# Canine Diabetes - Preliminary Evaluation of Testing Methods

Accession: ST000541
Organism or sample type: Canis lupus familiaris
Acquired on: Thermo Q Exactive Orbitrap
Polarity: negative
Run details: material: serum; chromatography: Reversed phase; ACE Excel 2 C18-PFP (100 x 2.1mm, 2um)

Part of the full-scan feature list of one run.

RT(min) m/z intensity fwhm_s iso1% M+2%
8.10 361.013 7.8e4 2 22 -
8.11 333.028 1.3e5 2 11 -
8.11 171.066 1.2e5 2 - -
8.11 210.077 9.2e4 2 - -
8.12 440.251 1.1e5 2 24 -
8.12 129.976 9.7e4 23 - -
8.13 92.025 1.1e5 5 - -
8.13 119.947 8.2e4 23 - -
8.14 215.092 1.3e5 2 11 -
8.14 242.997 2.1e5 3 - -
8.15 215.002 4.6e5 4 8 5
8.15 292.122 8.9e4 2 12 -
8.15 747.368 1.1e5 2 41 11
8.16 306.102 2.7e5 3 12 4
8.16 269.064 1.2e5 2 - -
8.16 164.957 1.1e5 138 - -
8.17 307.140 4.4e5 2 15 3
8.17 427.234 1.1e5 2 22 -
8.17 163.044 4.0e5 3 - -
8.18 745.842 2.5e5 2 74 -
8.18 230.997 7.4e4 3 - -
8.18 185.028 2.0e5 3 11 6
8.18 297.061 1.4e5 2 16 -
8.18 170.944 7.8e4 25 - -
8.20 215.092 8.1e4 3 13 -
8.21 258.992 1.7e5 3 10 -
8.22 260.060 1.1e5 2 - -
8.22 292.027 1.2e5 2 - -
8.22 284.075 8.4e4 2 - -
8.22 457.208 7.7e4 2 30 -
8.23 208.075 6.1e5 2 9 33
8.23 133.968 4.6e5 106 - -
8.23 308.073 4.0e5 2 16 -
8.23 297.970 2.0e5 1 7 51
8.23 370.043 1.8e5 3 16 -
8.23 429.155 1.2e5 2 31 -
8.23 435.172 9.8e4 2 14 -
8.23 128.108 8.0e4 2 - -
8.23 407.089 1.8e5 2 18 -
8.23 257.075 1.4e5 2 - -
8.23 270.075 1.2e5 2 - -
8.23 318.028 1.1e5 2 - -
8.23 274.011 9.3e4 3 - -
8.23 232.117 2.2e5 2 18 -
8.23 79.957 1.2e5 4 - -
8.24 269.961 1.1e5 3 - -
8.24 145.087 9.3e4 3 - -
8.24 341.960 8.6e4 3 8 -
8.25 279.989 3.7e5 3 10 5
8.25 92.025 1.2e5 8 - -
8.25 306.101 1.2e5 2 14 -
8.26 188.093 1.1e5 3 11 -
8.26 301.039 8.1e4 3 - -
8.27 260.054 4.8e5 2 13 -
8.27 322.024 1.2e5 2 14 -
8.27 250.025 1.1e5 2 13 29
8.27 74.024 9.6e4 2 - -
8.27 228.043 8.6e4 2 11 33
8.27 292.122 9.4e4 2 14 -
8.30 307.140 1.9e5 2 15 -
8.31 332.125 1.0e5 2 14 -
8.33 247.119 1.9e5 2 12 -
8.33 202.108 2.7e5 2 11 -
8.34 325.090 8.7e4 2 17 -
8.34 245.012 4.7e5 3 10 4
8.35 242.013 1.4e5 3 9 6
8.35 213.964 1.5e5 3 8 10
8.36 225.113 1.2e5 2 12 -
8.36 308.117 4.2e5 2 14 4
8.36 171.066 1.0e5 2 - -
8.38 543.281 1.4e5 2 32 8
8.41 236.093 9.5e4 2 17 -
8.41 170.944 8.2e4 16 - -
8.41 203.083 7.9e4 3 - -
8.42 217.108 1.0e5 2 10 -
8.42 202.109 4.8e5 2 10 -
8.42 129.976 1.0e5 15 - -
8.43 207.077 1.9e5 2 10 -
8.43 164.072 1.1e5 2 8 -
8.43 75.026 1.7e5 1 - -
8.43 92.025 1.3e5 10 - -
8.44 243.974 1.2e5 3 9 9
8.44 302.115 9.9e4 2 13 -
8.44 231.008 8.3e4 3 - -
8.44 190.051 3.3e5 2 11 -
8.44 75.027 3.6e5 2 4 5
8.44 262.028 2.4e5 2 7 37
8.44 84.045 1.8e5 2 - -
8.44 240.047 8.9e4 2 - -
8.44 431.129 8.2e4 1 20 -
8.45 334.028 2.9e5 2 11 5
8.45 340.045 1.8e5 2 12 -
8.45 92.025 1.2e5 2 - -
8.45 220.065 1.0e5 3 14 -
8.45 409.147 9.0e4 2 21 -
8.45 402.015 7.7e4 2 15 -
8.47 230.013 9.4e4 3 - -
8.47 268.065 4.2e5 3 13 4
8.47 289.038 8.7e4 3 - -
8.48 197.022 8.3e4 15 - -
8.48 119.947 9.4e4 15 - -
8.49 170.871 2.1e5 1 - -
8.49 126.881 1.2e5 1 - -
8.50 158.847 1.1e5 3 - -
8.50 170.833 8.8e4 3 - -
8.50 292.038 1.6e5 2 - -
8.50 344.059 9.1e4 2 - -
8.51 316.035 6.4e5 2 14 -
8.51 71.013 2.1e5 2 - -
8.51 257.934 1.9e5 2 - -
8.51 509.136 1.4e5 2 19 -
8.51 241.961 8.6e4 2 - -
8.51 322.052 5.0e5 2 11 -
8.51 290.041 4.6e5 2 12 -
8.51 362.040 1.5e5 2 - -
8.51 549.125 7.5e4 2 - -
8.51 268.943 9.4e4 10 - -
8.51 312.024 7.9e4 3 - -
8.52 384.023 2.2e5 3 13 -
8.52 157.087 9.7e4 2 - -
8.52 309.101 7.4e4 3 - -
8.52 92.007 2.1e5 42 - -
8.52 243.033 1.5e5 3 17 -
8.52 184.098 1.2e5 2 - -
8.52 126.881 1.2e5 1 - -
8.52 170.871 2.1e5 1 - -
8.52 273.044 2.0e5 2 15 -
8.52 172.868 1.3e5 1 - -
8.52 128.878 8.4e4 1 - -
8.53 215.033 2.7e5 15 8 30
8.53 361.223 1.3e5 2 20 -
8.54 119.947 9.3e4 13 - -
8.54 93.007 8.7e4 213 - -
8.54 212.002 2.1e5 4 10 5
8.55 107.050 2.3e5 2 9 -
8.55 219.027 8.8e4 2 - -
8.55 263.051 7.7e4 2 10 -
8.55 197.022 7.5e4 13 - -
8.56 195.064 4.7e5 2 8 -
8.56 257.034 1.2e5 2 11 -
8.56 175.097 1.7e5 6 10 -
8.58 344.893 3.1e5 4 10 5
8.59 232.028 1.8e5 3 9 6
8.59 166.051 7.7e4 2 - -
8.59 180.973 4.6e5 87 - -
8.59 249.088 4.1e5 2 14 -
8.59 375.111 1.5e5 3 16 -
8.61 98.024 9.4e4 13 - -
8.62 347.135 1.2e5 2 16 -
8.62 232.915 1.0e5 86 - -
8.63 166.924 2.0e5 138 - -
8.63 277.033 1.1e5 2 13 -
8.63 197.963 7.8e4 15 - -
8.63 129.976 1.0e5 14 - -
8.64 361.223 2.3e5 2 20 -
8.65 254.994 9.2e4 4 - -
8.66 192.067 6.4e5 2 11 -
8.66 248.096 7.6e4 3 14 -
8.70 317.197 1.2e5 2 16 -
8.70 194.082 1.0e5 2 11 -
8.71 361.223 5.3e5 3 21 3
8.71 193.035 8.3e4 3 - -
8.71 530.279 1.1e5 2 35 -
8.71 226.018 7.6e4 4 - -
8.72 190.051 1.8e5 2 15 -
8.72 185.082 1.5e5 2 10 -
8.72 172.040 1.1e5 2 14 -
8.72 217.018 8.7e4 4 - -
8.72 217.108 1.8e5 2 10 -
8.73 147.045 3.8e5 2 9 -
8.73 223.014 3.1e5 2 10 31
8.73 301.030 1.7e5 2 16 -
8.73 250.033 1.3e5 2 13 -
8.73 353.101 1.2e5 2 17 -
8.73 157.087 1.0e5 8 12 -
8.73 248.096 7.9e4 3 - -
8.73 295.013 3.7e5 2 13 -
8.73 119.050 1.4e5 2 6 -
8.73 363.001 1.1e5 2 13 -
8.73 79.956 1.0e5 1 - -
8.74 389.068 1.1e5 2 24 -
8.74 286.001 8.3e4 3 17 -
8.74 228.994 8.6e4 18 - -
8.75 79.957 1.5e5 3 - -
8.75 93.007 9.6e4 6 - -
8.75 96.959 2.6e5 4 - -
8.75 330.981 2.4e5 3 13 -
8.75 258.981 1.9e5 3 13 38
8.75 336.997 1.6e5 3 12 -
8.75 182.988 2.9e5 23 - -
8.77 274.070 2.5e5 2 15 -
8.77 92.007 2.1e5 2 - -
8.77 530.279 3.3e5 2 32 10
8.80 360.955 8.0e4 3 - -
8.80 242.943 5.9e5 87 - -
8.80 151.040 4.9e5 4 9 -
8.80 298.984 2.5e5 3 10 5
8.80 317.113 8.9e4 2 16 -
8.80 176.960 7.5e4 138 - -
8.81 322.133 8.1e4 3 - -
8.81 361.150 7.6e4 2 15 -
8.82 246.008 8.3e4 4 11 -
8.82 164.927 5.8e5 87 - -
8.84 192.067 8.2e4 2 11 -
8.85 180.900 1.0e5 112 - -
8.85 200.129 1.9e5 2 12 -
8.86 207.012 2.3e5 4 14 5
8.86 299.065 8.7e4 2 11 -
8.86 201.113 8.4e4 3 13 -
8.87 88.004 9.7e4 8 - -
8.87 374.128 2.5e5 3 19 6
8.87 159.103 1.6e5 2 10 -
8.87 135.045 7.6e4 2 - -
8.88 261.134 3.8e5 2 13 -
8.88 280.993 1.4e5 2 14 98
8.88 203.002 1.2e5 4 9 -
8.89 98.024 7.9e4 10 - -
8.91 153.019 4.5e5 6 - -
8.92 361.223 2.0e5 3 20 3
8.93 514.284 1.3e5 2 31 -
8.93 159.066 5.7e5 2 9 -
8.93 115.076 5.3e5 2 7 -
8.94 163.040 1.6e5 2 - -
8.94 310.931 1.3e5 86 - -
8.94 291.091 8.7e4 4 15 -
8.95 175.959 1.7e5 139 - -
8.95 119.947 1.1e5 30 - -
8.97 171.103 8.1e4 2 - -
8.99 259.028 2.2e5 3 11 5
8.99 185.082 7.5e4 4 9 -
8.99 543.281 1.5e5 2 31 9
8.99 231.124 1.0e5 2 16 -
9.00 197.963 8.4e4 30 - -
9.00 104.954 1.9e5 86 - -
9.00 129.976 1.4e5 30 - -
9.01 361.223 6.6e5 5 20 -
9.01 429.211 8.0e4 4 20 -
9.02 173.082 8.1e4 4 11 -
9.04 98.024 8.4e4 17 - -
9.05 93.007 9.1e4 18 - -
9.05 176.072 5.4e5 3 11 -
9.06 199.097 1.1e5 3 13 -
9.07 224.093 1.1e5 2 12 -
9.07 413.254 8.3e4 2 23 -
9.07 210.077 8.2e4 2 11 -
9.07 146.966 7.7e4 28 - -
9.08 145.087 2.6e5 3 8 -
9.08 197.022 8.9e4 30 - -
9.09 93.007 8.3e4 3 - -
9.09 248.960 1.8e5 86 - -
9.11 304.914 1.4e5 86 - -
9.12 102.957 5.0e5 86 - -
9.14 234.096 7.7e4 2 22 -
9.14 231.077 5.5e5 2 12 -
9.15 334.133 1.4e5 3 9 9
9.16 212.002 3.1e5 4 10 6
9.16 333.155 1.7e5 2 17 -
9.16 181.054 2.2e5 4 8 6
9.16 219.114 1.6e5 2 16 -
9.17 164.035 4.7e5 3 9 -
9.17 541.265 1.8e5 2 29 -
9.17 241.108 1.3e5 2 11 -
9.19 319.130 1.3e5 2 22 -
9.19 313.081 3.1e5 2 14 -
9.19 658.326 2.4e5 2 37 -
9.20 200.129 2.9e5 2 10 -
9.20 418.138 1.4e5 2 25 -
9.21 243.124 2.6e5 2 13 -
9.21 308.021 1.8e5 4 17 -
9.21 215.033 2.2e5 30 9 32
9.21 122.036 8.3e4 1 - -
9.22 277.067 1.2e5 2 10 -
9.22 271.050 2.1e5 2 - -
9.22 530.279 8.4e4 2 29 -
9.22 347.124 1.1e5 2 20 -
9.23 512.268 4.0e5 3 29 -
9.23 334.024 2.3e5 2 14 -
9.23 262.025 2.1e5 2 10 30
9.23 340.041 1.6e5 2 14 -
9.24 218.979 2.2e5 4 10 11
9.25 514.284 5.4e5 3 30 8
9.27 213.074 7.8e4 3 - -
9.28 541.265 1.1e5 2 31 7
9.29 401.157 1.0e5 2 19 -
9.30 232.995 2.2e5 4 9 11
9.31 216.005 1.0e5 6 - -
9.31 660.342 8.3e4 2 38 12
9.31 206.952 5.3e5 4 7 37
9.31 357.101 1.3e5 3 17 -
9.31 259.119 8.2e4 3 15 -
9.33 530.279 6.3e5 2 31 8
9.33 88.988 5.0e5 1 - -
9.34 279.033 1.1e5 3 18 -
9.34 443.192 1.1e5 2 26 -
9.35 286.073 3.5e5 2 13 4
9.35 89.042 1.1e5 2 - -
9.35 79.956 9.8e4 1 - -
9.35 348.043 8.9e4 2 16 -
9.35 178.949 1.1e5 139 - -
9.36 158.979 1.9e5 138 - -
9.36 243.124 1.2e5 3 - -
9.37 190.928 6.0e5 139 - -
9.37 79.956 1.5e5 1 - -
9.37 297.005 1.3e5 4 14 -
9.37 283.985 1.1e5 6 - -
9.37 411.073 1.1e5 3 - -
9.38 328.965 2.6e5 4 - -
9.38 256.966 1.9e5 5 10 41
9.38 200.093 1.6e5 3 10 -
9.39 421.003 1.4e5 3 22 10
9.40 334.982 2.1e5 4 - -
9.40 267.998 8.7e4 4 - -
9.40 295.155 1.3e5 2 15 -
9.40 582.271 1.2e5 3 35 13
9.41 249.007 2.0e5 9 - -
9.41 107.036 1.0e5 1 - -
9.43 197.082 1.0e5 2 6 -
9.45 214.145 3.7e5 2 12 -
9.45 98.024 8.5e4 14 - -
9.46 182.988 6.4e5 3 3 -
9.46 228.994 1.8e5 3 5 -
9.48 215.056 2.2e5 3 11 -
9.48 343.212 2.5e5 5 20 -
9.48 273.007 8.8e4 4 12 -
9.48 245.048 7.4e4 4 18 -
9.49 227.092 2.9e5 3 14 -
9.50 411.239 3.6e5 2 26 4
9.50 401.210 1.2e5 2 24 28
9.50 230.085 8.0e4 3 18 -
9.51 417.158 8.8e4 3 25 -
9.52 676.337 2.3e5 2 38 14
9.53 403.161 1.6e5 2 17 -
9.54 245.012 9.7e4 4 12 -
9.55 530.279 2.0e5 3 31 8
9.55 245.139 8.3e4 2 18 -
9.55 221.028 1.3e5 5 - -
9.57 512.268 3.9e5 3 29 -
9.57 243.124 1.6e5 2 16 -
9.57 221.079 1.1e5 2 11 -
9.58 157.087 2.4e5 3 11 -
9.59 215.033 1.7e5 26 - -
9.59 387.166 1.3e5 2 19 -
9.61 399.194 8.7e4 2 23 31
9.61 409.223 1.4e5 2 24 -
9.63 227.002 4.8e5 5 10 -
9.63 194.046 3.5e5 2 10 -
9.63 343.212 1.1e5 3 24 -
9.64 170.944 7.8e4 32 - -
9.65 453.177 2.3e5 2 24 4
9.66 119.947 1.1e5 27 - -
9.68 167.129 1.9e5 2 - -
9.69 159.103 6.3e5 2 8 -
9.69 227.090 7.8e4 2 - -
9.69 237.113 1.4e5 3 17 -
9.69 145.052 1.1e5 4 10 -
9.69 197.022 7.6e4 32 - -
9.70 146.939 4.1e5 139 - -
9.71 205.054 1.5e5 4 9 -
9.72 189.113 8.8e4 16 - -
9.74 313.036 2.2e5 5 12 -
9.74 171.103 1.2e5 14 - -
9.75 183.066 7.7e4 2 - -
9.77 498.290 2.2e5 3 31 9
9.80 146.966 7.5e4 26 - -
9.81 512.268 2.6e5 3 33 -
9.81 129.976 1.3e5 31 - -
9.82 411.239 9.3e4 2 26 -
9.83 343.085 2.0e5 5 20 -
9.83 243.033 1.0e5 4 - -
9.83 92.025 2.1e5 90 5 -
9.83 88.004 1.5e5 31 - -
9.85 223.095 1.8e5 2 13 -
9.85 140.986 1.2e5 105 - -
9.85 197.963 8.4e4 26 - -
9.85 258.916 7.8e4 86 - -
9.86 307.031 1.6e5 4 14 9
9.87 475.195 1.4e5 2 27 -
9.87 134.036 1.1e5 15 - -
9.87 120.057 8.5e4 24 - -
9.87 424.198 8.5e4 2 22 -
9.88 397.179 3.3e5 2 21 31
9.88 214.145 1.3e5 3 13 -
9.88 124.052 8.6e4 14 - -
9.88 145.052 1.4e5 14 - -
9.88 107.025 9.2e4 14 - -
9.88 113.035 8.6e4 14 - -
9.88 215.039 8.0e4 5 - -
9.88 140.047 7.7e4 12 - -
9.89 98.024 1.0e5 40 - -
9.89 545.275 1.0e5 2 35 -
9.89 192.928 7.5e4 45 - -
9.90 229.062 2.0e5 2 15 -
9.90 211.098 8.6e4 2 - -
9.90 168.043 4.1e5 3 8 -
9.90 313.024 2.0e5 2 13 -
9.90 241.025 1.8e5 3 10 31
9.90 319.041 1.8e5 3 15 -
9.90 389.122 1.7e5 2 21 -
9.90 151.040 1.1e5 2 - -
9.90 308.939 9.9e4 2 14 -
